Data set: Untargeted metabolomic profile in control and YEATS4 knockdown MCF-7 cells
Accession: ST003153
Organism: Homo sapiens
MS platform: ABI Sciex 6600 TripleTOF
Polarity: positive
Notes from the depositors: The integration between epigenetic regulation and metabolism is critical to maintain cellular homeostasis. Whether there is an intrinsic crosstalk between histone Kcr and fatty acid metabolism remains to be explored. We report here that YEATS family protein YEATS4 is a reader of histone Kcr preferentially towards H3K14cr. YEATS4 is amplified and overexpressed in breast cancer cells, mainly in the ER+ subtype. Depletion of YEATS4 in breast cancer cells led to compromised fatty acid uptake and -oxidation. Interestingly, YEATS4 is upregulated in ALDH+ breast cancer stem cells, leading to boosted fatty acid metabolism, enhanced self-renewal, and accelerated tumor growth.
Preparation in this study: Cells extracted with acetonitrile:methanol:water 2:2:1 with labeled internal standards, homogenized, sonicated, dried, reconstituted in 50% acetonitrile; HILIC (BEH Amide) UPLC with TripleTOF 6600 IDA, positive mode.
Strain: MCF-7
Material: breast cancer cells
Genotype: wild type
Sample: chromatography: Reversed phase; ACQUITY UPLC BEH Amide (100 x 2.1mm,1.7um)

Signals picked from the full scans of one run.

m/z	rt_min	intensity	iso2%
371.207	5.74	5.3e3	-
180.082	5.74	2.6e3	-
385.271	5.74	2.0e3	-
601.358	5.74	1.8e3	-
152.075	5.74	1.6e3	-
83.062	5.75	1.1e4	-
288.177	5.75	3.7e3	-
283.112	5.75	1.8e3	-
806.890	5.75	1.8e3	-
854.046	5.75	1.6e3	-
817.882	5.75	1.6e3	-
380.128	5.75	1.4e3	-
169.139	5.75	1.4e3	-
213.105	5.75	1.3e3	-
110.075	5.77	9.9e3	-
175.125	5.77	9.0e3	-
136.066	5.77	6.2e3	-
104.110	5.77	6.0e3	-
116.074	5.77	3.6e3	-
399.159	5.77	2.2e3	-
486.187	5.77	2.1e3	-
349.131	5.77	2.0e3	-
246.116	5.77	1.7e3	-
440.194	5.77	1.4e3	-
178.065	5.77	1.4e3	-
430.179	5.77	1.3e3	-
365.119	5.78	9.9e3	-
263.085	5.78	9.5e3	-
344.104	5.78	6.0e3	-
733.326	5.78	5.6e3	-
744.315	5.78	4.2e3	-
949.386	5.78	4.0e3	-
297.128	5.78	3.9e3	-
289.060	5.78	3.9e3	-
256.104	5.78	3.7e3	-
174.093	5.78	3.4e3	-
109.079	5.78	3.1e3	-
405.213	5.78	3.0e3	-
70.067	5.78	2.9e3	-
157.066	5.78	2.8e3	-
250.997	5.78	2.5e3	-
249.063	5.78	2.4e3	-
630.386	5.78	2.4e3	-
381.092	5.78	2.3e3	-
278.087	5.78	2.1e3	-
150.043	5.78	2.0e3	-
98.074	5.78	1.9e3	-
82.055	5.78	1.8e3	-
971.368	5.78	1.7e3	-
257.133	5.78	1.7e3	-
206.062	5.78	1.5e3	-
248.104	5.79	4.2e3	-
284.146	5.79	2.1e3	-
398.218	5.79	1.7e3	-
535.152	5.81	1.9e3	-
102.058	5.82	1.2e4	-
353.088	5.82	9.3e3	-
692.213	5.82	8.2e3	-
543.139	5.82	7.2e3	-
608.183	5.82	7.0e3	-
337.122	5.82	6.9e3	-
711.197	5.82	6.0e3	-
207.021	5.82	6.0e3	-
524.154	5.82	5.9e3	-
779.252	5.82	5.8e3	-
375.079	5.82	5.0e3	-
129.663	5.82	3.6e3	-
457.208	5.82	3.4e3	-
1199.399	5.82	3.3e3	-
435.225	5.82	2.9e3	-
505.171	5.82	2.8e3	30
112.042	5.82	2.5e3	-
532.143	5.82	2.0e3	-
700.200	5.82	1.9e3	-
616.172	5.82	1.9e3	-
684.225	5.82	1.8e3	-
703.711	5.82	1.7e3	-
863.783	5.82	1.6e3	-
947.310	5.82	1.6e3	-
226.088	5.82	1.5e3	-
167.027	5.82	1.5e3	-
1009.345	5.82	1.5e3	-
1033.347	5.82	1.5e3	-
83.795	5.82	1.3e3	-
521.147	5.83	1.1e4	6
1025.325	5.83	8.4e3	14
477.182	5.83	7.2e3	-
499.163	5.83	5.6e3	-
406.147	5.83	4.3e3	-
776.244	5.83	3.9e3	-
860.274	5.83	3.7e3	-
252.105	5.83	3.2e3	-
692.715	5.83	2.8e3	-
1193.385	5.83	2.4e3	-
944.301	5.83	2.3e3	-
146.638	5.83	1.6e3	-
784.231	5.83	1.5e3	-
857.263	5.84	7.0e3	18
673.225	5.84	4.9e3	-
1041.297	5.84	1.8e3	48
841.286	5.84	1.7e3	-
773.235	5.84	1.5e3	-
1048.322	5.84	1.4e3	-
203.120	5.85	3.9e3	-
279.104	5.85	3.0e3	-
230.122	5.85	2.7e3	-
705.182	5.85	2.1e3	29
960.001	5.85	1.8e3	-
873.235	5.85	1.8e3	33
605.175	5.85	1.8e3	-
260.207	5.85	1.7e3	-
69.035	5.85	1.4e3	-
440.626	5.85	1.3e3	-
970.980	5.86	4.1e3	-
86.062	5.86	3.9e3	-
215.147	5.86	2.9e3	-
960.491	5.86	2.1e3	-
981.970	5.86	2.0e3	-
204.130	5.86	1.6e3	-
359.217	5.86	1.4e3	-
92.100	5.87	1.2e4	-
258.120	5.87	1.0e4	-
280.102	5.87	4.8e3	-
789.414	5.87	3.0e3	-
73.060	5.87	2.8e3	-
331.221	5.87	2.3e3	-
1017.319	5.87	1.9e3	-
312.058	5.87	1.6e3	-
688.213	5.87	1.5e3	-
507.129	5.87	1.4e3	-
601.174	5.87	1.3e3	-
1176.608	5.87	1.2e3	-
133.065	5.89	6.3e3	-
513.148	5.89	5.7e3	-
262.139	5.89	4.9e3	-
479.241	5.89	4.2e3	-
681.206	5.89	4.1e3	-
88.041	5.89	3.5e3	-
345.089	5.89	2.9e3	-
563.269	5.89	2.4e3	-
155.047	5.89	1.9e3	-
1017.328	5.89	1.9e3	-
675.189	5.89	1.9e3	-
197.096	5.89	1.8e3	-
60.046	5.89	1.8e3	-
290.077	5.89	1.7e3	-
318.077	5.89	1.6e3	-
599.796	5.89	1.4e3	-
448.161	5.89	1.3e3	-
574.261	5.89	1.3e3	-
486.136	5.89	1.3e3	-
865.240	5.89	1.3e3	-
373.228	5.90	5.0e3	-
679.384	5.90	3.0e3	-
849.266	5.90	3.0e3	-
177.029	5.90	2.1e3	-
690.374	5.90	2.0e3	-
906.518	5.90	1.7e3	-
529.123	5.90	1.6e3	-
783.407	5.90	1.4e3	-
216.094	5.90	1.3e3	-
310.125	5.91	3.4e3	-
274.103	5.91	3.2e3	-
247.138	5.91	2.9e3	-
504.251	5.91	2.7e3	-
341.195	5.91	2.6e3	-
357.191	5.91	2.6e3	-
288.239	5.91	2.5e3	-
350.117	5.92	2.6e3	-
146.636	5.92	1.2e3	-
132.080	5.93	5.8e3	-
227.108	5.93	4.2e3	-
332.107	5.93	3.0e3	-
371.329	5.93	2.5e3	-
292.115	5.93	2.1e3	-
187.113	5.93	2.1e3	-
287.148	5.93	1.9e3	-
168.082	5.93	1.5e3	-
446.290	5.94	2.7e3	-
145.681	5.94	2.2e3	-
126.106	5.94	1.7e3	-
389.229	5.95	5.3e3	-
246.190	5.95	2.2e3	-
327.178	5.95	1.8e3	-
123.059	5.97	6.5e3	-
212.109	5.97	5.6e3	-
255.106	5.97	4.4e3	-
190.125	5.97	3.3e3	-
173.097	5.97	2.6e3	-
388.270	5.97	2.1e3	-
882.947	5.97	1.7e3	-
662.388	5.97	1.4e3	-
317.157	5.97	1.3e3	-
228.082	5.97	1.3e3	-
160.101	5.97	1.3e3	-
257.100	5.98	8.5e3	-
547.321	5.98	8.2e3	-
136.066	5.98	4.6e3	-
279.170	5.98	2.7e3	-
295.107	5.98	1.5e3	-
